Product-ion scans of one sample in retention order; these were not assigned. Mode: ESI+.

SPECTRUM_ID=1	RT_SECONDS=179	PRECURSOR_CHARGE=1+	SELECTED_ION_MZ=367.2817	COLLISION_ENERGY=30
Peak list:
367.2818(1000) | 88.1120(8)

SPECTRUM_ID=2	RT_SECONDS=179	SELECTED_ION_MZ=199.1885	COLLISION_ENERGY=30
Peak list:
199.1887(1000) | 100.0756(9) |
82.9449(12) | 80.9479(19) |
74.0964(23)

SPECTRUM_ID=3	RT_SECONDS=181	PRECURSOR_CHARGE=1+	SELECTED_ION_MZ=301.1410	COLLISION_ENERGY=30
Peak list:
301.1412(1000) | 214.7828(16)

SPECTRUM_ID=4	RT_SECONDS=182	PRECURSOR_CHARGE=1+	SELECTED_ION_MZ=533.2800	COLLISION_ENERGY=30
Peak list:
533.2797(1000) | 433.1531(24) |
133.3136(11)

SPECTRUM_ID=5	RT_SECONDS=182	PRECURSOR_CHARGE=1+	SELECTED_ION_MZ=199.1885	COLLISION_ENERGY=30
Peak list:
199.1886(1000) | 100.0756(9) |
82.9448(12) | 80.9477(24) |
74.0964(25)

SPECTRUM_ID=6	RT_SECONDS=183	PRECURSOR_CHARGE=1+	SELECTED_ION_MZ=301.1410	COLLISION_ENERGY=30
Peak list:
301.1412(1000) | 214.7799(25)

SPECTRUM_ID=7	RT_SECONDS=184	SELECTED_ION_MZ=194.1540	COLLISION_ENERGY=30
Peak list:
194.1538(1000) | 135.0439(51) |
104.0704(8) | 98.0600(15)

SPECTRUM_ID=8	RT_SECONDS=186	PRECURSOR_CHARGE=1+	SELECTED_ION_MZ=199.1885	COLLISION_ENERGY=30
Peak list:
199.1887(1000) | 100.0755(10) |
74.0965(24)

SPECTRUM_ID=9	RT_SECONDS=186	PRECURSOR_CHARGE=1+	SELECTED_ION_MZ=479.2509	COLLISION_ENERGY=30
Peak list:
421.2930(75) | 214.5618(18) |
88.1121(37) | 80.9479(1000)

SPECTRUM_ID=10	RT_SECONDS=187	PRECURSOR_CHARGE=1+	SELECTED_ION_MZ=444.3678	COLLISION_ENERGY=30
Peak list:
385.1320(1000) | 236.7289(964) |
219.7374(939) | 128.1787(860) |
126.1948(909) | 124.8001(835) |
116.5946(792) | 74.3763(757)

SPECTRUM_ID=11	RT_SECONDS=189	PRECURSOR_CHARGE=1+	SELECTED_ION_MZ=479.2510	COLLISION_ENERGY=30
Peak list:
421.2921(91) | 89.1154(18) |
88.1121(104) | 80.9479(1000)

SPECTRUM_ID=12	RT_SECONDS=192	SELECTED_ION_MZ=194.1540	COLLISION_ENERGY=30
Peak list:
194.1538(1000) | 135.0440(48) |
104.0706(15) | 98.0599(11)

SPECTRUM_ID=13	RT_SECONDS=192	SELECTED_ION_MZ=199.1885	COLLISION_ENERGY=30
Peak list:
199.1887(1000) | 100.0755(9) |
82.9448(14) | 80.9479(24) |
74.0965(25)

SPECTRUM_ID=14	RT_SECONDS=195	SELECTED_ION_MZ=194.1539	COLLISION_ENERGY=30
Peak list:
194.1538(1000) | 135.0439(50) |
98.0601(15)

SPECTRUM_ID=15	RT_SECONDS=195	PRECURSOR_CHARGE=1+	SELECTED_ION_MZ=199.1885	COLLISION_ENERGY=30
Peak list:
199.1886(1000) | 100.0757(10) |
82.9450(18) | 80.9479(32) |
74.0965(20)

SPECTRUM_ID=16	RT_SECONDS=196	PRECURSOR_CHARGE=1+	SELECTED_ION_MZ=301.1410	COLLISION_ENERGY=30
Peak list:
301.1412(1000) | 213.0186(29)

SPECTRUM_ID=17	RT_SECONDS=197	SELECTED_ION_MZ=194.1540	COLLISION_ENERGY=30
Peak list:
194.1539(1000) | 135.0440(54) |
104.0705(8) | 98.0599(14)

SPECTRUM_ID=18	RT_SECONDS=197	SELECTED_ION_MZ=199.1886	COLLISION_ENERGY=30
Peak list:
199.1887(1000) | 100.0757(10) |
82.9449(16) | 80.9478(31) |
74.0965(23)

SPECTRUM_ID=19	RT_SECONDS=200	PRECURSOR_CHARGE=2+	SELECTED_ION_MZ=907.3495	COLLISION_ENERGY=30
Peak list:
909.3542(6) | 907.3489(1000) |
890.3818(7) | 515.1958(16) |
226.8528(6) | 226.8235(10) |
100.8205(15) | 100.8119(34)

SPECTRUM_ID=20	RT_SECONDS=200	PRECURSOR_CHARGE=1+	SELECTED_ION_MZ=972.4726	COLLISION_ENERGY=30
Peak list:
88.1121(1000)

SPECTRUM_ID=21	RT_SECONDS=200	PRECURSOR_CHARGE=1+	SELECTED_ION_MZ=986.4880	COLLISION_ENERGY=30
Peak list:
102.1277(1000) | 85.1012(21)

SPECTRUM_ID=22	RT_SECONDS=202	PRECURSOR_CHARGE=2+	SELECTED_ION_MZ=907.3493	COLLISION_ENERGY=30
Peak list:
907.3484(1000) | 515.1949(13) |
226.8524(6) | 226.8239(10) |
100.8204(15) | 100.8119(36)

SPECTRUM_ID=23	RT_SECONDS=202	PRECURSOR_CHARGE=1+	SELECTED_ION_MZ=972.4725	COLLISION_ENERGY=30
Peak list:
885.3746(18) | 119.0859(13) |
88.1121(1000) | 71.0854(12)

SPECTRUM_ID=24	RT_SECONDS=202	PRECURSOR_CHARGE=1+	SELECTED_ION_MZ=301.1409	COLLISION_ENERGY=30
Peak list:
301.1411(1000) | 218.9816(5)

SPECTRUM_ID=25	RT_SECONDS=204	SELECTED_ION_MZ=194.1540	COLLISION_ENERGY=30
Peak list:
194.1539(1000) | 135.0439(40) |
104.0709(6) | 98.0599(15)

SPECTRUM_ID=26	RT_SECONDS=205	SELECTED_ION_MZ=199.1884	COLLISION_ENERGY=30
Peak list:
199.1886(1000) | 100.0756(10) |
82.9448(10) | 80.9478(17) |
74.0964(22)

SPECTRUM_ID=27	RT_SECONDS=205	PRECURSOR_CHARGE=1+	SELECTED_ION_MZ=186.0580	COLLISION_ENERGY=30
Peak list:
186.0580(1000) | 168.0474(21) |
106.0651(62) | 93.0573(13)

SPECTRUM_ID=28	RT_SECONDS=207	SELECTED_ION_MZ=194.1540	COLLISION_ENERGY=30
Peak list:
194.1539(1000) | 135.0439(54) |
104.0703(7) | 98.0599(15)

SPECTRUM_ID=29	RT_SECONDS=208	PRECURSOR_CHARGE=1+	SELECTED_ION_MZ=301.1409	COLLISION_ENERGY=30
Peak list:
301.1411(1000) | 213.4882(32)

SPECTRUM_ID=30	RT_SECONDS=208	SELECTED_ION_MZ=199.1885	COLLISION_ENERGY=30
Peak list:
199.1886(1000) | 100.0758(9) |
82.9448(12) | 80.9479(27) |
74.0966(20)

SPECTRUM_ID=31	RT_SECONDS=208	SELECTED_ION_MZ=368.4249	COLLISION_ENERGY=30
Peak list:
368.4249(1000) | 92.1021(5)

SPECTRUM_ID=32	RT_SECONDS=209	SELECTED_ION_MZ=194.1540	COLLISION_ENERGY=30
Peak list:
194.1538(1000) | 135.0440(49) |
98.0602(17) | 84.0444(7)

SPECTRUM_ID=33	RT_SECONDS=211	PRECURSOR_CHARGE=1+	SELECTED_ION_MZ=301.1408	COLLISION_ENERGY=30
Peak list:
301.1411(1000) | 213.1788(37)

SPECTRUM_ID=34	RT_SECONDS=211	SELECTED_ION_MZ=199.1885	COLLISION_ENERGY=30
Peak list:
199.1887(1000) | 100.0755(5) |
82.9449(15) | 80.9479(33) |
74.0966(22)

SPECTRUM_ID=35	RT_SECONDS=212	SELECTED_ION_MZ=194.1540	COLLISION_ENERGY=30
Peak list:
194.1539(1000) | 135.0440(54) |
98.0599(12)

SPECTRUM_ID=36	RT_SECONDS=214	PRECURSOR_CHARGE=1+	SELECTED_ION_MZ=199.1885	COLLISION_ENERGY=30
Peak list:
199.1886(1000) | 100.0754(8) |
82.9448(16) | 80.9480(31) |
74.0962(25)

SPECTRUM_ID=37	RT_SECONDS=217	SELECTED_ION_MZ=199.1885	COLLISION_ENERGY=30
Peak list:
199.1886(1000) | 100.0756(8) |
82.9450(15) | 80.9478(31) |
74.0963(21)

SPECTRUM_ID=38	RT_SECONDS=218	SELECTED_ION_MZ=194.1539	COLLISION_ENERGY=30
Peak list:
194.1539(1000) | 135.0439(49) |
104.0701(15) | 98.0603(15)

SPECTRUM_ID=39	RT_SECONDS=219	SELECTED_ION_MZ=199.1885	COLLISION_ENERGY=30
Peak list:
199.1886(1000) | 100.0756(8) |
82.9449(18) | 80.9478(31) |
74.0964(21)

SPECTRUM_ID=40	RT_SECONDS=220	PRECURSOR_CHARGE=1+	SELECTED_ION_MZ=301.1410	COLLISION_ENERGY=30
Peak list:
301.1412(1000)

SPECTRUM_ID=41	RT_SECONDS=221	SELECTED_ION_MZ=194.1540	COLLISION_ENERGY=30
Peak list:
194.1538(1000) | 135.0440(47) |
98.0599(14)

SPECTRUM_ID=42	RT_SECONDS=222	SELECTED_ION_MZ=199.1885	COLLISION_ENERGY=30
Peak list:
199.1886(1000) | 100.0753(11) |
82.9447(12) | 80.9478(33) |
74.0965(21)

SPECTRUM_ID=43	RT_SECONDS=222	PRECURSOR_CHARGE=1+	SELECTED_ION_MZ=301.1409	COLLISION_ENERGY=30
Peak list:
301.1411(1000)

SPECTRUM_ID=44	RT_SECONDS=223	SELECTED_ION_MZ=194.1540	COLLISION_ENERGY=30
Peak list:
194.1538(1000) | 135.0439(53) |
98.0602(15)

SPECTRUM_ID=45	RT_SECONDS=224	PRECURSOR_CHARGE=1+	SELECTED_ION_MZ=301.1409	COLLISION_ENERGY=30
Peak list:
301.1410(1000) | 216.7833(8)

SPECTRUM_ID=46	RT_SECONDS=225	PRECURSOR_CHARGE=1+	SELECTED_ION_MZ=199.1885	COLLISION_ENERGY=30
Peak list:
199.1886(1000) | 100.0758(9) |
82.9448(15) | 80.9479(22) |
74.0964(22)

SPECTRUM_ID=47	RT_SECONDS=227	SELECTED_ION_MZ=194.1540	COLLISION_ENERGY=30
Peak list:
194.1538(1000) | 135.0441(49) |
98.0600(15)

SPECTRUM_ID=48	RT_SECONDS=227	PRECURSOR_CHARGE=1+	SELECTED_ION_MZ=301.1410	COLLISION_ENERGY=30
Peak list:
301.1412(1000) | 216.7892(12)

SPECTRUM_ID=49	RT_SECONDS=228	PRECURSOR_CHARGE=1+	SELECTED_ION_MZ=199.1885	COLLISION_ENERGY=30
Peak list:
199.1886(1000) | 100.0754(8) |
82.9448(11) | 80.9480(20) |
74.0966(19)

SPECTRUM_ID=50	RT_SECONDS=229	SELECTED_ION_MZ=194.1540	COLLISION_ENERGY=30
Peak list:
194.1538(1000) | 135.0439(53) |
104.0705(12) | 98.0600(14)

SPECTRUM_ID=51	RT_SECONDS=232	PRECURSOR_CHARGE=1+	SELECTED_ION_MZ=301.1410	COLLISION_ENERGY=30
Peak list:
301.1412(1000) | 217.9017(9)

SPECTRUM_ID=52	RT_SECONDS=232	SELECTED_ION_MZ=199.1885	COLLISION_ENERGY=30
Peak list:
199.1886(1000) | 100.0754(11) |
82.9448(5) | 80.9476(12) |
74.0965(21)

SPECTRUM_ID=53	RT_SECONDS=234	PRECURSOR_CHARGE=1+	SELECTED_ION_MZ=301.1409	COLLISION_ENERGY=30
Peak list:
301.1414(1000) | 213.1738(34)

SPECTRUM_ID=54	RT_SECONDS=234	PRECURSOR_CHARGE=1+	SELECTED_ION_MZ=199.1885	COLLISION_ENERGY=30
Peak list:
199.1886(1000) | 100.0757(8) |
74.0965(20)

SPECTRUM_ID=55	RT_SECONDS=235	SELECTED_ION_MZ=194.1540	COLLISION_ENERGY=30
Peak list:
194.1538(1000) | 135.0440(62) |
104.0702(12) | 98.0601(16)

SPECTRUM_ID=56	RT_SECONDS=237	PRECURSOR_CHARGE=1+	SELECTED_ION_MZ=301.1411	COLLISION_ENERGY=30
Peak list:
301.1413(1000) | 214.1900(26)

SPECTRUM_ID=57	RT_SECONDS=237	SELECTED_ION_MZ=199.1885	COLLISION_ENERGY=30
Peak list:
199.1886(1000) | 100.0754(10) |
82.9448(8) | 80.9478(21) |
74.0964(20)

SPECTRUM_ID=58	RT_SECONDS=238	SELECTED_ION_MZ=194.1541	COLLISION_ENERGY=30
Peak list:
194.1538(1000) | 135.0439(47) |
98.0597(15)

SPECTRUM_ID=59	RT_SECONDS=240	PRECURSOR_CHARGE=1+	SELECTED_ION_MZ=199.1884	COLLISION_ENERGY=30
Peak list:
199.1886(1000) | 100.0755(12) |
82.9449(8) | 80.9478(17) |
74.0965(19)

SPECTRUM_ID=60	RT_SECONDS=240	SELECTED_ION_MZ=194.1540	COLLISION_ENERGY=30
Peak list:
194.1538(1000) | 135.0438(50) |
104.0702(11) | 98.0601(15)

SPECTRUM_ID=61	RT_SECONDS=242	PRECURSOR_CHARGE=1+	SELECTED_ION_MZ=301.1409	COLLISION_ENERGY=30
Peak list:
301.1414(1000) | 214.1972(28)

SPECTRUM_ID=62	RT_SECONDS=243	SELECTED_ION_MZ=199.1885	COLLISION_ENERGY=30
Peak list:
199.1886(1000) | 100.0756(8) |
80.9477(5) | 74.0963(21)

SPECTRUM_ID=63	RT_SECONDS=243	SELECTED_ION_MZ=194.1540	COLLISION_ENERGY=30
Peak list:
194.1538(1000) | 135.0440(56) |
104.0704(12) | 98.0599(14)

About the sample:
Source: Homo sapiens
Instrument: Thermo Q Exactive HF hybrid Orbitrap
Treatment: fatty acid supplementation
Genotype: wild type
Mass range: lowmz
Material: iPSC-derived cardiomyocytes
Method: reversed phase C18, positive mode
Time: 12 days
Title: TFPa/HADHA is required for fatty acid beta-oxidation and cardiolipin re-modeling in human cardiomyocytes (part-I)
